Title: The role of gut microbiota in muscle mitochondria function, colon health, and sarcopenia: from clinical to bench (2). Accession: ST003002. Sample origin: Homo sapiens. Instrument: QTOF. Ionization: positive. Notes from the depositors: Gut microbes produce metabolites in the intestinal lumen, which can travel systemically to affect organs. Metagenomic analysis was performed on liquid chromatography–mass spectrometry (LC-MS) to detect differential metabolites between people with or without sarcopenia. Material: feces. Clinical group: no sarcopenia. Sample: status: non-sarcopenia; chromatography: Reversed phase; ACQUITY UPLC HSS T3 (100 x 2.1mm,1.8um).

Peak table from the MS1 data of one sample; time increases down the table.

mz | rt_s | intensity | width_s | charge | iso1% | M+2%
394.3 | 616 | 3.3e2 | 4 | - | - | -
517.4 | 617 | 2.9e2 | 2 | - | - | -
457.3 | 618 | 5.5e2 | 10 | - | - | -
372.3 | 619 | 4.8e2 | 5 | - | - | -
229.1 | 619 | 2.5e2 | 5 | - | - | -
431.4 | 620 | 1.2e3 | 3 | - | - | -
448.4 | 620 | 8.4e2 | 4 | - | - | -
429.3 | 620 | 6.9e2 | 5 | - | - | -
469.3 | 620 | 6.6e2 | 4 | - | - | -
280.3 | 620 | 4.9e2 | 3 | - | - | -
471.3 | 620 | 3.5e2 | 2 | - | - | -
336.3 | 621 | 5.6e2 | 4 | - | - | -
447.3 | 621 | 3.7e2 | 3 | - | - | -
470.3 | 621 | 3.6e2 | 2 | - | - | -
295.2 | 621 | 4.9e2 | 3 | - | - | -
387.3 | 621 | 4.6e2 | 2 | - | - | -
471.3 | 622 | 3.6e2 | 5 | - | - | -
557.4 | 623 | 4.4e2 | 27 | - | - | -
570.5 | 623 | 2.6e2 | 5 | - | - | -
419.3 | 623 | 1.6e3 | 4 | - | - | -
533.4 | 623 | 7.2e2 | 6 | - | - | -
426.3 | 624 | 1.1e3 | 2 | 1 | 40 | -
355.3 | 624 | 5.5e2 | 2 | - | - | -
377.3 | 624 | 4.9e2 | 2 | - | - | -
433.3 | 624 | 3.4e2 | 3 | - | - | -
300.3 | 624 | 3.3e2 | 3 | - | - | -
491.4 | 624 | 3.9e2 | 3 | - | - | -
513.4 | 624 | 3.7e2 | 4 | - | - | -
223.2 | 624 | 3.5e2 | 13 | - | - | -
519.4 | 624 | 3.2e2 | 4 | - | - | -
463.3 | 625 | 5.5e2 | 6 | - | - | -
601.4 | 625 | 4.1e2 | 11 | - | - | -
372.3 | 625 | 5.9e2 | 4 | - | - | -
532.4 | 625 | 3.2e2 | 3 | - | - | -
509.4 | 626 | 2.6e2 | 4 | - | - | -
228.1 | 627 | 3.8e2 | 5 | - | - | -
159.0 | 627 | 3.2e2 | 4 | - | - | -
223.2 | 628 | 4.4e2 | 3 | - | - | -
550.3 | 628 | 1.5e3 | 3 | 1 | 49 | -
501.4 | 629 | 4.1e2 | 14 | - | - | -
163.1 | 629 | 4.0e2 | 5 | - | - | -
438.4 | 629 | 2.6e2 | 3 | - | - | -
529.9 | 629 | 5.0e2 | 56 | - | - | -
381.3 | 631 | 4.4e2 | 9 | - | - | -
461.4 | 631 | 3.7e2 | 18 | - | - | -
463.3 | 632 | 5.2e2 | 3 | - | - | -
485.3 | 632 | 1.3e3 | 5 | 1 | 29 | -
480.4 | 632 | 7.0e2 | 3 | 1 | 42 | -
319.2 | 632 | 3.9e2 | 9 | - | - | -
445.4 | 632 | 2.4e2 | 5 | - | - | -
433.3 | 633 | 5.4e2 | 7 | - | - | -
337.2 | 633 | 4.3e2 | 6 | - | - | -
357.3 | 633 | 3.8e2 | 3 | - | - | -
616.5 | 633 | 1.1e3 | 5 | 1 | 40 | -
581.4 | 633 | 5.8e2 | 5 | - | - | -
355.2 | 633 | 5.4e2 | 5 | - | - | -
455.3 | 633 | 5.2e2 | 7 | - | - | -
377.3 | 633 | 5.2e2 | 2 | - | - | -
746.6 | 633 | 4.8e2 | 10 | - | - | -
94.0 | 633 | 3.4e2 | 19 | - | - | -
561.4 | 634 | 4.4e2 | 23 | - | - | -
427.3 | 634 | 4.1e2 | 3 | - | - | -
519.4 | 634 | 3.3e2 | 6 | - | - | -
635.4 | 634 | 2.6e2 | 2 | - | - | -
309.2 | 634 | 2.6e2 | 2 | - | - | -
405.3 | 634 | 1.2e3 | 3 | - | - | -
463.3 | 634 | 5.4e2 | 6 | - | - | -
659.5 | 634 | 5.1e2 | 9 | - | - | -
429.3 | 634 | 4.4e2 | 13 | - | - | -
513.4 | 634 | 3.8e2 | 11 | - | - | -
295.2 | 634 | 3.0e2 | 5 | - | - | -
702.5 | 635 | 8.9e2 | 9 | 1 | 46 | -
521.4 | 635 | 5.0e2 | 12 | - | - | -
537.4 | 635 | 3.2e2 | 10 | - | - | -
457.3 | 635 | 3.1e2 | 7 | - | - | -
505.3 | 635 | 4.4e2 | 12 | - | - | -
367.3 | 636 | 4.0e2 | 3 | - | - | -
658.5 | 636 | 1.7e3 | 8 | - | - | -
616.5 | 636 | 4.5e2 | 2 | - | - | -
352.3 | 637 | 1.5e3 | 4 | - | - | -
374.3 | 637 | 5.7e2 | 6 | - | - | -
279.2 | 637 | 3.9e2 | 20 | - | - | -
423.4 | 637 | 4.3e2 | 6 | - | - | -
607.3 | 637 | 3.1e2 | 4 | - | - | -
471.3 | 638 | 1.2e3 | 4 | 1 | 36 | -
663.5 | 638 | 4.2e2 | 11 | - | - | -
559.4 | 638 | 9.1e2 | 16 | - | - | -
159.0 | 638 | 3.8e2 | 7 | - | - | -
618.4 | 639 | 1.0e3 | 5 | - | - | -
619.4 | 639 | 9.4e2 | 7 | - | - | -
228.1 | 639 | 2.5e2 | 3 | - | - | -
94.0 | 640 | 3.9e2 | 3 | - | - | -
597.3 | 640 | 4.3e2 | 2 | - | - | -
163.1 | 640 | 3.1e2 | 3 | - | - | -
575.4 | 641 | 9.4e2 | 8 | - | - | -
441.3 | 641 | 4.4e2 | 9 | - | - | -
531.4 | 641 | 1.2e3 | 9 | - | - | -
358.3 | 641 | 4.6e2 | 3 | - | - | -
442.3 | 641 | 2.6e2 | 2 | - | - | -
479.3 | 642 | 5.6e2 | 2 | - | - | -
